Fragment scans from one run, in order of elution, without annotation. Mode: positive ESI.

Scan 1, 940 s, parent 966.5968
237.112 <100>
209.117 <47>
219.174 <14>
293.175 <11>
181.049 <6>
684.361 <4>
163.112 <4>
686.375 <4>
804.568 <4>
599.010 <3>

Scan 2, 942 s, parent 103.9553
60.080 <100>
62.929 <44>
58.065 <32>
59.073 <5>

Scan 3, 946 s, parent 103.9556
60.080 <100>
62.929 <68>
58.065 <30>
59.073 <9>

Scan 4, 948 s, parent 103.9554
60.080 <100>
62.929 <44>
58.065 <28>
59.073 <9>

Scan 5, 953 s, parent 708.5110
495.273 <100>
551.337 <31>
439.210 <27>
708.505 <9>
383.147 <5>
607.401 <5>
495.189 <4>

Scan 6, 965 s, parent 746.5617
89.061 <100>
133.088 <40>
87.045 <14>
177.114 <5>
184.076 <4>
131.071 <3>
701.687 <3>
104.027 <2>
467.459 <2>

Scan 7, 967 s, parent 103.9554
60.080 <100>
62.929 <44>
58.065 <23>
53.956 <5>

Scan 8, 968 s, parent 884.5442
545.217 <100>
547.234 <65>
605.239 <55>
533.217 <52>
606.247 <34>
473.197 <26>
474.204 <20>
517.224 <15>
574.220 <10>
546.227 <10>

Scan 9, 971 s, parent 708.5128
495.274 <100>
551.338 <36>
439.211 <27>
708.504 <6>
383.148 <6>
607.401 <6>
89.061 <6>
133.088 <3>
495.150 <3>

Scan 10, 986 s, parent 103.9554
60.080 <100>
58.065 <25>
62.929 <24>
59.073 <5>

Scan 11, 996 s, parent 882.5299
545.217 <100>
547.234 <70>
605.239 <51>
533.218 <37>
606.247 <33>
473.197 <23>
474.205 <22>
517.224 <13>
546.226 <13>
506.230 <11>

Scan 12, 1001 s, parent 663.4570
495.265 <100>
663.463 <55>
439.203 <52>
383.140 <17>
551.327 <11>
495.348 <4>
327.078 <4>
336.972 <2>

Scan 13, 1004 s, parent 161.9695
146.096 <100>
147.104 <89>
147.086 <28>

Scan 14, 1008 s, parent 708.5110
495.273 <100>
551.337 <36>
439.210 <28>
89.061 <9>
708.505 <9>
607.400 <7>
383.147 <5>
133.088 <5>
495.189 <3>

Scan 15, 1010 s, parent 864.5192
533.255 <100>
592.268 <74>
531.239 <60>
459.218 <54>
519.239 <49>
593.275 <46>
460.226 <29>
591.261 <28>
492.252 <23>
520.246 <16>

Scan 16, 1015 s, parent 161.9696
146.096 <100>
147.104 <79>
147.087 <45>

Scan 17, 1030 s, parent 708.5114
495.265 <100>
551.327 <36>
439.203 <30>
383.141 <6>
607.390 <5>
89.060 <5>
133.086 <3>

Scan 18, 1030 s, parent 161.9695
146.096 <100>
147.104 <100>
147.086 <45>
134.072 <34>
85.997 <33>

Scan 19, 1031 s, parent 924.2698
285.010 <100>
359.028 <88>
355.070 <70>
299.062 <67>
341.018 <31>
281.052 <27>
149.045 <26>
268.979 <25>
225.043 <25>
223.064 <16>

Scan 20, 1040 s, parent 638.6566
310.313 <100>
282.281 <34>
309.329 <23>
327.339 <15>
281.298 <9>
89.060 <6>
248.185 <4>

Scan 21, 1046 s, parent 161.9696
146.096 <100>
147.104 <78>
152.436 <30>
76.483 <28>

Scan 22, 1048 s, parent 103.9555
60.080 <100>
58.065 <20>
62.929 <14>

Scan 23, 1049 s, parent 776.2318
285.012 <100>
299.064 <81>
355.072 <80>
359.031 <77>
225.045 <37>
281.054 <36>
223.066 <34>
341.020 <31>
149.046 <29>
268.980 <28>

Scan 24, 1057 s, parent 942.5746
592.267 <100>
531.238 <72>
608.263 <67>
519.238 <62>
533.253 <47>
591.258 <41>
579.226 <38>
459.218 <33>
607.254 <31>
547.235 <27>

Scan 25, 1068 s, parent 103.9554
60.081 <100>
58.065 <28>
62.929 <14>
59.073 <6>

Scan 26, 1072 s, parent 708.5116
495.274 <100>
551.338 <35>
439.211 <29>
607.401 <6>
383.147 <6>
495.188 <3>
495.148 <3>
497.281 <2>

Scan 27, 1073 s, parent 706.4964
495.273 <100>
439.210 <31>
551.337 <31>
383.147 <6>
607.400 <5>
495.188 <3>
495.147 <2>

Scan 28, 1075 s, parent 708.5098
495.273 <100>
551.337 <34>
439.210 <30>
607.401 <6>
383.147 <6>
495.188 <3>
497.280 <3>
496.277 <3>
495.147 <2>

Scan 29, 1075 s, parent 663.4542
495.266 <100>
439.203 <57>
383.141 <18>
551.328 <12>
327.078 <4>

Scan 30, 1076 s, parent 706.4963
495.274 <100>
551.338 <33>
439.211 <32>
383.147 <7>
607.401 <5>
495.188 <3>
495.148 <2>

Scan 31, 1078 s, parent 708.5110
495.277 <100>
551.341 <36>
439.213 <29>
607.405 <6>
383.150 <6>
495.189 <5>
495.151 <3>
497.284 <2>
496.280 <2>

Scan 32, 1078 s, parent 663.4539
495.266 <100>
439.203 <58>
383.141 <18>
551.328 <12>
327.078 <4>

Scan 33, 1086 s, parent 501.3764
501.373 <100>
319.137 <25>
261.130 <7>
146.962 <5>

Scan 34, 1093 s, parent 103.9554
60.081 <100>
62.929 <81>
58.065 <27>
59.073 <5>

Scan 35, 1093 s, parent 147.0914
64.927 <100>
105.953 <16>
123.964 <10>
147.091 <3>

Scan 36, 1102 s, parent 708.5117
495.277 <100>
551.340 <33>
439.213 <29>
708.509 <8>
607.404 <5>
495.189 <5>
383.148 <5>
495.149 <3>

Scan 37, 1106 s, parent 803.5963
639.547 <100>
187.036 <96>
163.012 <6>
89.039 <3>

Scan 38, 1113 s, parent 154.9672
72.937 <100>
90.947 <39>
113.963 <17>

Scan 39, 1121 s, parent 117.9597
58.065 <100>
59.073 <62>
76.933 <17>
94.943 <10>
59.930 <8>

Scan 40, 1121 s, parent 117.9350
58.065 <100>
59.073 <63>
76.933 <21>
94.943 <11>
59.930 <9>
72.937 <3>

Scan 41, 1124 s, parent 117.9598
58.065 <100>
59.073 <67>
76.933 <22>
94.943 <12>
59.930 <10>
72.937 <2>

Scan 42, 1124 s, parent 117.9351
58.065 <100>
59.073 <65>
76.933 <26>
94.943 <13>
59.930 <11>
72.937 <2>

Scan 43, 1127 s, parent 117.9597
58.065 <100>
59.073 <66>
76.933 <24>
94.944 <13>
59.930 <11>
72.937 <2>

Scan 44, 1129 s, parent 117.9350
58.065 <100>
59.073 <64>
76.933 <29>
94.943 <14>
59.930 <11>
72.937 <2>

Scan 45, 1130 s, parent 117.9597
58.065 <100>
59.073 <66>
76.933 <26>
94.943 <14>
59.930 <11>
72.937 <2>

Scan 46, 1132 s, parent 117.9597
58.065 <100>
59.073 <65>
76.933 <23>
94.943 <12>
59.930 <11>
72.937 <2>

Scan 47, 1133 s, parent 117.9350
58.065 <100>
59.073 <66>
76.933 <29>
94.943 <14>
59.930 <12>
72.937 <3>

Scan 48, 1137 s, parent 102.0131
56.965 <100>
88.023 <5>
97.008 <3>
58.065 <2>

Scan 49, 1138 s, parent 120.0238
78.997 <100>
97.007 <81>
78.930 <41>
61.928 <21>
96.941 <20>
60.986 <11>
59.930 <9>
58.065 <9>
55.934 <7>
120.023 <6>

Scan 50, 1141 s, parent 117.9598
58.065 <100>
59.073 <68>
76.933 <23>
94.943 <11>
59.930 <10>
72.937 <2>

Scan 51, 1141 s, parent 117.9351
58.065 <100>
59.073 <67>
76.933 <25>
94.943 <14>
59.930 <11>
72.937 <3>
57.935 <2>

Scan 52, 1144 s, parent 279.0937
219.057 <100>
113.869 <87>
165.885 <74>
57.935 <63>
197.875 <41>
149.023 <31>
279.093 <25>
113.963 <14>
199.891 <14>
255.881 <11>

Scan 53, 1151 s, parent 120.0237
78.997 <100>
97.007 <80>
78.930 <31>
61.928 <19>
96.941 <15>
58.065 <12>
60.986 <11>
59.930 <8>
120.023 <7>
77.940 <7>

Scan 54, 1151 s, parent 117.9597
58.065 <100>
59.073 <65>
76.933 <18>
94.943 <8>
59.930 <8>
72.937 <2>

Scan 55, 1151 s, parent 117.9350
58.065 <100>
59.073 <65>
76.933 <20>
94.944 <10>
59.930 <9>
72.937 <2>

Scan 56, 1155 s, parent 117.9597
58.065 <100>
59.073 <65>
76.933 <15>
94.943 <8>
59.930 <7>

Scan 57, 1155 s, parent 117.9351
58.065 <100>
59.073 <67>
76.933 <20>
94.944 <10>
59.930 <8>

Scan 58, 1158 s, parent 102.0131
56.965 <100>
78.997 <8>
97.008 <6>
58.065 <4>
60.958 <3>
79.018 <3>
74.097 <2>

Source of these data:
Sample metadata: run type: standard; method: Orbitrap ID-X, LC-MS/MS
Project: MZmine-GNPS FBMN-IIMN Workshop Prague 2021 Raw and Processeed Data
